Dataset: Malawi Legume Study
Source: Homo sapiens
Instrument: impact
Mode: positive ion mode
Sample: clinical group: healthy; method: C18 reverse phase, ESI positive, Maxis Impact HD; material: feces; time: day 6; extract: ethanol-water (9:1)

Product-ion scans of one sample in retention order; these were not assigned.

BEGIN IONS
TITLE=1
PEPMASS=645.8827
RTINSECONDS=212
123.085 9
155.093 9
192.781 9
200.041 8
308.893 9
311.697 10
314.106 9
365.958 11
399.116 8
437.964 8
441.054 8
494.739 10
515.918 10
527.198 10
616.211 9
621.667 9
644.005 100
645.886 26
END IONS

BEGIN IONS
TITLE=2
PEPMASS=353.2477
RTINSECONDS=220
83.082 6
86.096 6
101.059 7
117.069 9
120.884 6
157.103 16
171.116 11
181.095 7
196.115 8
197.081 11
197.129 9
211.094 6
227.126 9
237.165 10
246.154 8
319.901 7
328.666 6
353.248 100
END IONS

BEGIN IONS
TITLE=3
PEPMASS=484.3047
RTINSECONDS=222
115.077 9
166.083 11
185.132 8
197.109 7
210.146 8
258.134 8
300.889 8
302.952 8
331.172 8
359.165 28
360.166 10
362.670 9
374.225 9
445.301 8
449.509 9
467.294 8
467.924 9
484.301 100
END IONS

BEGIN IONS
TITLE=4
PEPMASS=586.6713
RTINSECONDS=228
80.057 11
89.057 21
133.087 63
144.078 19
166.093 17
177.115 24
188.103 37
199.127 15
210.115 10
228.805 10
254.145 10
271.176 14
276.163 11
292.210 10
310.083 9
343.168 100
344.174 16
438.241 18
END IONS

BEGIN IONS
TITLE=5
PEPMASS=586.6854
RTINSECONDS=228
89.059 14
133.087 8
144.080 9
164.070 6
177.111 8
221.136 9
299.083 7
303.106 6
343.163 100
344.164 19
346.207 6
388.165 8
417.135 7
463.223 6
465.234 11
495.584 7
519.219 8
531.693 7
END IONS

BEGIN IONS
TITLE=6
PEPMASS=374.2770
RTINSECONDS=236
119.090 4
121.102 4
145.098 8
159.119 4
207.136 5
211.147 6
213.160 11
235.168 4
245.157 5
247.171 4
319.242 4
337.257 8
349.000 5
354.254 4
355.265 100
356.267 29
372.264 5
374.282 6
END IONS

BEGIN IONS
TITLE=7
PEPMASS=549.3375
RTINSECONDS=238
89.060 100
111.072 20
123.048 13
124.083 17
133.085 48
146.094 43
166.090 28
168.105 16
177.113 28
188.104 15
221.134 18
232.133 13
249.146 14
355.269 20
451.155 13
454.286 12
469.263 13
527.209 12
END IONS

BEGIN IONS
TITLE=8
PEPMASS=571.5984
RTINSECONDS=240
80.054 19
89.058 65
117.094 18
133.084 100
146.089 23
166.093 21
177.113 39
178.114 20
188.103 28
199.123 20
210.115 21
221.142 33
262.153 14
393.212 15
411.222 31
447.254 14
527.196 16
545.205 16
END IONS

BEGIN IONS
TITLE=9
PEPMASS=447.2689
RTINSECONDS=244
167.084 8
172.015 7
221.156 8
255.120 7
271.177 7
301.161 7
321.113 7
332.815 10
334.196 7
344.161 7
365.659 8
371.263 7
417.250 9
421.965 8
426.515 7
445.279 20
445.392 7
447.274 100
END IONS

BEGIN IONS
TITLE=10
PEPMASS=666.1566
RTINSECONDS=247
80.055 17
87.044 16
89.058 100
102.066 21
117.090 16
124.080 23
131.070 17
133.085 84
146.093 16
155.099 55
168.107 19
177.113 57
188.102 17
190.122 31
199.127 40
221.133 26
232.127 15
243.150 25
END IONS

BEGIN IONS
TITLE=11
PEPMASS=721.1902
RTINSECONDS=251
80.052 10
89.060 81
90.063 8
102.068 30
117.087 14
124.080 16
133.086 100
146.094 27
155.098 20
177.112 56
190.121 22
199.124 47
219.127 13
221.139 35
239.145 9
243.150 17
276.156 9
309.180 10
END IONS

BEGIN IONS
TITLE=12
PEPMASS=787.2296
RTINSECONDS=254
80.056 11
87.043 11
89.060 72
102.068 16
113.064 9
124.079 10
131.071 9
133.086 100
168.107 13
177.112 68
188.104 10
190.122 10
199.128 17
219.124 10
221.140 37
243.152 17
265.166 20
309.187 14
END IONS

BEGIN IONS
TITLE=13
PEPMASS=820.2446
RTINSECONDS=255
87.043 14
89.059 70
102.068 24
117.091 18
124.081 16
133.085 100
146.093 35
155.098 18
166.091 13
168.104 17
175.098 14
177.110 63
199.124 34
221.137 47
243.152 15
265.166 19
287.180 15
309.190 14
END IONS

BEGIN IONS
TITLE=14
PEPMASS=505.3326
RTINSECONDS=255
89.060 5
102.066 4
124.078 5
131.069 4
133.086 10
143.065 5
161.067 4
177.116 6
188.102 4
207.051 6
219.911 5
251.082 4
501.984 4
502.695 4
502.849 4
503.109 4
503.292 5
505.334 100
END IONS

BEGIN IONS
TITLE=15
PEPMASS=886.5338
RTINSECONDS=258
80.054 23
87.042 26
89.059 91
102.066 14
117.092 22
124.081 45
133.085 94
134.092 14
146.093 22
155.096 16
166.089 21
177.113 100
199.126 18
221.138 35
243.151 28
265.163 25
309.194 17
885.012 13
END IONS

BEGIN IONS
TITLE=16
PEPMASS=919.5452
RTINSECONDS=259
80.055 11
87.042 18
89.058 63
102.065 15
124.080 25
133.085 100
146.094 17
175.094 13
177.112 62
199.123 16
221.138 25
243.147 19
265.164 16
287.179 14
916.536 14
917.299 13
917.780 15
918.035 13
END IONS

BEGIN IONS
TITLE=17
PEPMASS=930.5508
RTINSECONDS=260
87.042 16
89.057 59
102.065 16
117.091 12
133.084 100
146.092 13
177.107 59
199.102 13
199.125 12
221.137 35
243.152 24
265.160 17
287.175 12
297.051 12
353.211 12
397.243 18
476.155 12
648.857 12
END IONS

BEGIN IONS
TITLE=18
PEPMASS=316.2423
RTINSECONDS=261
81.061 3
85.026 41
86.014 3
86.027 3
145.019 3
149.057 13
150.056 2
155.116 3
155.141 4
173.129 2
198.041 3
202.050 3
236.875 3
238.146 3
251.075 3
257.170 6
314.230 4
316.243 100
END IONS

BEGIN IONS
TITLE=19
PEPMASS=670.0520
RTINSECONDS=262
80.052 15
87.042 28
89.058 97
102.066 26
117.088 11
124.079 29
133.083 100
144.075 17
146.092 36
155.097 21
166.087 15
168.105 21
177.109 73
188.101 12
199.122 24
210.114 11
221.135 28
243.148 12
END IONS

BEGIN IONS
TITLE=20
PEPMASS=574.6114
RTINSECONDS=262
80.052 25
87.042 22
89.058 91
102.066 41
124.079 46
133.083 100
146.092 37
155.097 21
166.087 14
168.104 22
177.109 71
188.099 9
190.117 9
199.123 15
210.112 10
221.135 22
265.159 8
518.321 9
END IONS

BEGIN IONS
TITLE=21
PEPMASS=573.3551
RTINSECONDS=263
80.054 22
87.042 15
89.058 88
102.066 25
124.080 44
131.070 11
133.084 100
144.075 9
146.092 46
155.098 26
166.087 11
168.105 14
177.111 52
188.101 8
199.123 14
210.114 7
221.135 25
518.322 11
END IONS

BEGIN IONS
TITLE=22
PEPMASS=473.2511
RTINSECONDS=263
89.058 28
90.061 5
102.066 11
133.087 7
135.113 4
161.135 5
163.144 10
192.085 4
195.137 5
196.113 5
201.160 5
216.961 5
221.123 4
261.177 6
275.199 10
357.275 100
358.279 26
375.279 21
END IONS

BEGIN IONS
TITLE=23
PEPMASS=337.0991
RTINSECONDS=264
124.072 30
132.027 32
144.101 30
163.065 32
179.061 30
199.097 32
221.120 28
227.145 42
250.937 33
292.983 34
302.097 100
302.276 38
304.096 57
304.133 33
314.093 28
318.181 30
321.272 38
334.858 28
END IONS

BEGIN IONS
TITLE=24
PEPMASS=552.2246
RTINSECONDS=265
80.052 32
89.058 75
102.066 47
124.079 35
133.086 72
146.093 27
166.087 15
177.111 43
188.104 18
210.111 17
221.132 15
395.221 19
413.230 56
431.248 19
493.206 17
511.200 31
529.208 100
530.212 18
END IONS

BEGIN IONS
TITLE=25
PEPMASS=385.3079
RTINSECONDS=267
83.049 8
83.085 16
85.026 9
111.082 7
115.053 7
145.100 11
163.138 8
175.148 9
186.138 9
187.149 8
201.155 10
213.160 7
260.920 8
299.148 7
322.062 7
350.286 9
367.303 10
385.306 100
END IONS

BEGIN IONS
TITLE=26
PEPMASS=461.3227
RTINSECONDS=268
123.121 9
133.085 9
146.099 8
262.117 7
271.179 7
301.891 7
318.220 7
355.096 7
374.165 6
395.160 6
399.075 6
409.265 7
415.094 6
438.510 8
444.689 6
449.253 7
458.820 7
461.317 100
END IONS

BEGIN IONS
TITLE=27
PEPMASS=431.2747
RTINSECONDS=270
109.102 1
165.101 1
171.078 2
183.076 1
194.115 1
248.152 2
253.045 1
355.272 2
358.968 1
360.180 1
373.279 1
393.207 1
394.800 1
411.230 1
428.772 1
429.221 4
429.259 15
431.272 100
END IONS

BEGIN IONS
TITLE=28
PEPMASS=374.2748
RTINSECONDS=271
133.100 4
145.100 7
159.116 7
171.116 4
185.131 5
199.147 6
213.163 7
227.178 5
239.178 12
245.152 8
254.201 7
255.206 4
273.183 4
337.250 6
355.261 100
356.264 29
357.268 3
374.275 10
END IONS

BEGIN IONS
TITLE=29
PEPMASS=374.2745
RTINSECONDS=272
145.100 6
147.116 3
159.116 5
171.115 3
185.132 4
199.147 6
213.162 6
227.179 4
239.178 10
245.152 8
254.202 6
255.208 3
273.183 3
337.250 6
355.261 100
356.265 29
357.268 3
374.275 9
END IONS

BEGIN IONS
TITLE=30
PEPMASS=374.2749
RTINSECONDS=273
119.085 3
145.100 6
159.116 6
171.115 4
185.131 4
199.147 6
213.163 6
227.178 4
239.178 10
245.152 7
254.202 6
255.207 3
273.184 4
337.250 5
355.261 100
356.265 29
357.269 3
374.276 9
END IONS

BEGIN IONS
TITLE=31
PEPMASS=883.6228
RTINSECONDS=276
303.072 8
355.286 6
356.259 9
373.267 9
373.835 8
420.008 8
431.274 40
449.277 10
475.341 100
476.338 19
585.232 7
675.711 7
689.353 7
704.759 7
813.698 7
824.428 8
855.539 8
883.618 16
END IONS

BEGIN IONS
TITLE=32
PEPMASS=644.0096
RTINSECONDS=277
89.064 11
115.074 11
124.081 14
133.088 26
156.074 13
177.118 14
180.105 12
188.112 12
192.101 10
207.003 11
232.133 16
254.142 11
321.139 10
465.250 10
570.813 11
598.008 10
641.000 15
644.013 100
END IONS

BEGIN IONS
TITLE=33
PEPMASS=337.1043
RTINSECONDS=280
98.061 4
121.113 5
124.073 5
131.090 6
134.095 5
166.086 5
180.101 21
222.054 5
240.058 9
248.142 5
258.071 9
301.157 5
303.176 8
304.173 6
315.136 9
332.237 5
335.226 6
337.107 100
END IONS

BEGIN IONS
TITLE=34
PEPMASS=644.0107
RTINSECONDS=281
102.067 13
116.993 11
120.080 13
124.078 16
146.091 13
168.113 16
177.110 18
179.130 11
180.141 11
199.152 11
221.113 14
343.185 13
448.324 11
464.122 11
489.279 13
543.106 16
640.986 18
644.007 100
END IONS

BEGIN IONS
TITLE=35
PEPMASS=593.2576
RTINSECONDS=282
124.076 10
177.116 6
180.102 63
181.106 19
221.137 7
270.137 5
301.156 37
302.157 17
303.169 100
304.166 9
343.164 10
344.170 10
395.229 8
466.234 5
467.236 9
468.246 31
469.265 8
591.318 21
END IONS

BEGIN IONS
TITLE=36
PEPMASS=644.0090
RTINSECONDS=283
89.058 20
102.067 9
146.091 11
147.037 12
210.974 11
248.078 10
283.065 10
386.187 10
431.256 12
441.952 11
498.409 11
526.297 11
568.915 11
580.164 12
599.008 10
627.364 10
631.947 11
644.012 100
END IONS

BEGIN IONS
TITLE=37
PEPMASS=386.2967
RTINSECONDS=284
85.026 9
95.085 13
109.106 11
123.997 9
125.125 7
140.070 8
183.173 10
187.144 9
248.090 7
257.216 8
297.059 9
314.111 12
314.880 9
345.002 9
359.230 7
367.330 10
368.338 10
386.292 100
END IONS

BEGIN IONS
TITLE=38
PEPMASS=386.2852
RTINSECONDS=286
95.082 100
107.081 60
125.132 61
213.133 47
215.151 56
247.100 54
279.125 58
279.170 51
309.078 54
313.134 63
327.207 53
361.234 49
367.358 60
370.297 47
371.208 54
384.268 49
384.337 54
384.739 51
END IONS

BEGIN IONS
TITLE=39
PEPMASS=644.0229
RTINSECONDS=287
143.092 92
148.996 88
221.150 70
234.140 75
250.828 90
261.074 70
315.174 85
337.218 80
428.232 90
469.268 88
546.696 95
550.395 92
551.199 85
569.465 90
585.010 82
595.022 85
637.576 100
642.325 90
END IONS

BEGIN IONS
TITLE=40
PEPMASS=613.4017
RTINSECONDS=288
127.111 16
141.019 15
147.117 9
159.029 10
175.145 11
201.160 8
202.171 7
215.182 21
255.222 8
365.324 31
383.331 100
384.336 52
401.338 14
402.338 9
511.201 7
529.215 8
559.362 9
577.386 17
END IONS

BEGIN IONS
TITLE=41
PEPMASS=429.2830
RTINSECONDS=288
83.088 10
110.099 14
121.096 8
145.089 10
225.026 9
233.092 9
237.019 9
258.970 8
264.911 9
284.098 9
285.011 8
321.160 11
367.904 8
380.322 9
385.147 8
403.777 8
407.121 10
429.285 100
END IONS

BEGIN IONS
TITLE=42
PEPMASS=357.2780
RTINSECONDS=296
95.085 74
97.093 42
121.102 74
133.100 81
135.114 70
147.119 45
155.105 41
157.114 55
159.115 62
161.131 55
179.102 45
193.125 75
195.139 47
201.167 42
215.174 44
276.212 44
298.087 41
355.300 100
END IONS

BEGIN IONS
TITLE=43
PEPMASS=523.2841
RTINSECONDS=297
101.067 10
155.100 8
162.114 9
200.943 9
216.116 9
230.184 8
254.043 14
278.027 9
340.287 14
377.683 8
380.190 15
436.256 9
450.451 13
464.211 68
465.212 46
508.431 8
514.435 10
523.283 100
END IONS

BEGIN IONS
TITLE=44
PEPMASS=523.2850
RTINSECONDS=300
75.044 4
85.031 8
182.029 5
184.071 8
187.110 4
244.097 4
284.182 5
299.131 6
341.308 6
362.180 19
380.184 9
381.196 7
462.190 6
464.162 8
464.209 100
465.216 28
466.231 5
523.284 91
END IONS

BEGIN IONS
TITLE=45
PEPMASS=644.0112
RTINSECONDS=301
85.084 8
87.042 6
102.061 9
137.133 6
155.098 8
210.919 10
257.988 6
273.127 7
294.973 9
348.144 6
366.042 7
402.691 7
451.813 7
495.483 9
565.692 7
594.938 8
641.007 13
644.014 100
END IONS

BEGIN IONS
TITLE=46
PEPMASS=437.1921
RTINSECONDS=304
117.094 6
153.033 5
158.096 5
219.959 5
236.889 6
248.088 6
257.930 6
283.933 6
291.942 4
299.268 6
305.185 5
333.044 6
336.654 6
347.234 5
370.213 5
413.194 4
434.318 5
437.192 100
END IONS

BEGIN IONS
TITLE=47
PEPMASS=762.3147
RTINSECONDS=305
180.102 6
211.120 5
224.110 5
241.136 8
242.142 4
281.128 4
299.101 6
299.140 100
300.144 38
301.155 10
475.121 6
475.172 94
476.171 20
477.179 4
496.714 4
585.269 4
607.769 4
762.308 4
END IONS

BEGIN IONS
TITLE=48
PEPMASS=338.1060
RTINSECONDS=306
81.069 15
86.093 17
126.058 23
162.109 30
170.962 15
189.052 19
199.071 23
213.967 16
222.008 15
225.076 19
230.931 21
241.046 40
243.094 18
285.122 17
300.125 21
310.943 19
335.087 19
338.103 100
END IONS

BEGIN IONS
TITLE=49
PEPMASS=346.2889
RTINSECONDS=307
85.028 18
108.053 4
109.102 3
135.121 3
151.096 3
183.172 4
226.021 7
244.964 3
251.010 3
259.135 4
263.182 4
284.868 3
285.205 4
286.221 3
287.036 3
324.077 5
344.281 100
346.292 7
END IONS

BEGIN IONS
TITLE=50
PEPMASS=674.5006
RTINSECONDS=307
89.059 69
123.999 65
140.995 59
202.846 71
231.106 59
274.172 98
290.037 65
307.855 59
350.433 61
355.427 57
471.243 55
486.821 59
509.588 57
517.091 59
624.778 61
627.011 61
639.498 59
674.498 100
END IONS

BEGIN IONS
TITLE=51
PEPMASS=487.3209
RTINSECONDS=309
179.002 9
189.112 9
218.867 11
248.069 11
257.109 10
273.139 8
277.006 8
350.718 12
357.274 10
369.091 9
384.093 8
411.204 20
413.223 11
427.013 13
439.261 10
443.534 10
464.009 8
487.324 100
END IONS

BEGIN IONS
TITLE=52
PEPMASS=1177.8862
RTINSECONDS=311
175.148 2
181.122 1
195.138 2
215.180 2
229.193 1
257.230 1
275.200 2
339.268 4
357.280 100
358.282 28
359.286 3
375.290 9
376.293 3
749.570 2
767.583 1
785.594 34
786.594 17
787.598 5
END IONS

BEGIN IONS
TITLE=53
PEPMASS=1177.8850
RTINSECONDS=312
167.108 2
195.137 3
201.163 3
243.213 3
247.172 2
275.206 2
321.265 1
339.271 2
357.279 100
358.283 25
359.289 4
375.289 12
376.295 2
393.301 3
749.566 2
785.593 37
786.596 20
787.602 6
END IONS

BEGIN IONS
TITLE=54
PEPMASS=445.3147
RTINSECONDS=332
80.950 13
175.028 6
235.132 5
241.130 5
255.140 6
268.148 7
285.087 5
285.211 5
291.041 5
329.918 6
331.067 5
331.180 5
337.128 4
366.267 8
407.067 5
420.226 5
443.304 5
445.317 100
END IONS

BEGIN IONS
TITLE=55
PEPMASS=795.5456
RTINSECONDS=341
117.096 2
161.129 2
173.125 3
175.132 2
184.073 2
195.076 2
257.134 2
262.943 2
373.157 2
513.979 2
589.476 2
615.945 2
718.064 2
752.239 2
773.916 2
791.593 2
793.517 2
795.543 100
END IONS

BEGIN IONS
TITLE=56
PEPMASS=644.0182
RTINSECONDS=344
164.809 7
177.075 7
177.956 7
198.056 7
213.963 8
221.144 8
304.837 8
314.673 8
332.949 7
539.274 10
557.277 16
557.744 9
558.271 9
594.298 8
598.312 7
603.153 7
609.733 11
644.011 100
END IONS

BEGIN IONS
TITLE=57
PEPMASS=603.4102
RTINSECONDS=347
101.058 8
134.090 8
181.006 8
243.031 11
243.160 10
261.042 9
280.259 11
301.165 13
341.306 47
342.308 11
375.170 8
407.297 9
416.245 10
422.861 9
487.734 10
548.915 10
583.329 11
603.411 100
END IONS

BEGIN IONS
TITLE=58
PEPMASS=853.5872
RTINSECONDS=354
104.100 7
118.962 10
133.959 7
160.009 8
166.061 8
179.037 8
197.132 7
204.090 11
226.903 7
317.077 8
436.144 7
446.908 7
521.992 8
597.259 7
599.095 7
823.554 8
830.026 6
853.596 100
END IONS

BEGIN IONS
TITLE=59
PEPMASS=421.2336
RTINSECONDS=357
84.081 4
85.026 4
127.111 4
146.979 7
169.028 5
227.052 6
247.077 5
261.104 6
306.203 5
321.144 8
324.673 5
329.250 4
337.201 11
355.214 19
360.201 4
418.787 6
419.184 37
421.232 100
END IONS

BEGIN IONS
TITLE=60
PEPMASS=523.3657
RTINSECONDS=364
124.997 10
153.052 7
184.074 100
185.077 7
195.117 6
236.236 7
242.285 14
301.023 6
314.032 8
339.286 17
341.308 19
354.334 6
421.275 6
490.228 8
503.609 7
520.333 10
521.336 9
523.361 26
END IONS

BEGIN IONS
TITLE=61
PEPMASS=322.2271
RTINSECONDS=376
85.099 4
100.993 3
112.028 23
113.029 6
121.031 4
131.002 15
133.986 3
149.010 19
167.027 3
169.081 3
217.128 60
223.049 19
267.170 5
285.174 10
285.242 4
303.146 4
303.184 27
322.228 100
END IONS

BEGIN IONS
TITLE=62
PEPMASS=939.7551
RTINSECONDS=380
321.209 6
322.221 2
323.260 2
339.222 37
340.226 7
345.237 9
357.231 44
358.236 7
359.233 3
375.242 21
376.244 5
377.244 2
639.394 3
639.488 100
640.491 36
641.494 11
642.481 1
643.497 2
END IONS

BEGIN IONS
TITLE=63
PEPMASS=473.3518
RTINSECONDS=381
109.105 8
112.030 10
149.012 8
217.133 7
223.047 6
267.161 5
285.173 10
285.249 5
286.180 8
303.184 15
321.194 8
322.228 100
322.730 36
323.229 15
331.234 7
359.209 5
377.203 5
435.112 5
END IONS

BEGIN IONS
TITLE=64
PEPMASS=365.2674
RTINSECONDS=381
90.977 4
109.093 3
115.074 6
133.088 5
149.125 4
170.201 6
175.147 3
189.164 4
201.150 4
203.185 6
247.010 5
255.112 3
298.162 3
324.197 3
325.223 3
341.205 4
363.245 5
365.270 100
END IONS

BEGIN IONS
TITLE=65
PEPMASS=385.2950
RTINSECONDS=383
85.032 6
95.086 6
97.067 7
104.036 7
109.104 6
130.046 7
143.882 6
168.110 6
177.130 6
225.087 7
265.266 7
285.178 8
303.190 9
318.222 6
321.198 6
357.223 11
383.364 7
385.295 100
END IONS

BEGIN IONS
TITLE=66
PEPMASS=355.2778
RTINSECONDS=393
90.984 8
95.085 9
117.072 8
119.088 7
130.086 7
131.085 6
133.101 8
152.030 11
220.216 7
241.197 7
266.963 7
307.270 11
310.940 12
313.310 9
326.159 7
331.298 7
340.289 8
355.283 100
END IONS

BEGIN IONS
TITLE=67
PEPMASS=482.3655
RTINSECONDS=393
104.105 20
105.099 9
124.999 24
157.105 8
175.117 7
181.028 10
184.051 14
184.075 51
220.936 7
313.272 7
341.020 7
341.311 33
426.360 10
449.255 7
465.385 13
466.369 11
480.345 100
482.366 67
END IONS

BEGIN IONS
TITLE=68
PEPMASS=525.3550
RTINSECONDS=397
81.028 6
81.073 5
104.107 17
106.053 5
184.073 7
256.987 6
341.301 17
342.261 5
342.312 8
344.105 6
369.018 7
396.103 7
500.503 7
509.406 6
514.854 6
522.355 11
523.355 6
525.350 100
END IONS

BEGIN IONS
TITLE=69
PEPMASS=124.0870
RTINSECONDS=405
84.046 5
124.086 100
END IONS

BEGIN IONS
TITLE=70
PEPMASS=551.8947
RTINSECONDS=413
88.036 54
117.095 88
151.015 54
175.104 56
186.124 81
215.141 69
299.146 52
300.029 62
302.181 73
318.243 71
324.106 50
386.235 50
399.099 71
400.284 54
403.770 100
434.694 69
436.037 60
517.225 58
END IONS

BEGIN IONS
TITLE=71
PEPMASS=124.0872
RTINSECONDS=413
114.964 4
124.087 100
END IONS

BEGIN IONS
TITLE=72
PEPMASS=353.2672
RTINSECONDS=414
81.002 7
125.021 7
131.095 6
163.001 7
165.079 8
184.077 6
209.111 6
247.165 7
290.248 8
303.189 10
314.046 7
322.267 8
324.317 7
331.297 17
333.300 7
338.339 7
349.163 6
353.268 100
END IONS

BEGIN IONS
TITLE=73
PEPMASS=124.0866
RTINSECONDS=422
115.966 2
124.087 100
END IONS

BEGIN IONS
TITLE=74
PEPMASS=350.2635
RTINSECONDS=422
85.103 34
103.083 32
105.066 30
111.114 40
149.013 43
152.975 37
165.115 37
165.169 35
201.831 37
223.056 54
231.143 57
239.242 100
240.241 34
273.187 34
313.272 90
318.108 39
327.173 38
331.221 80
END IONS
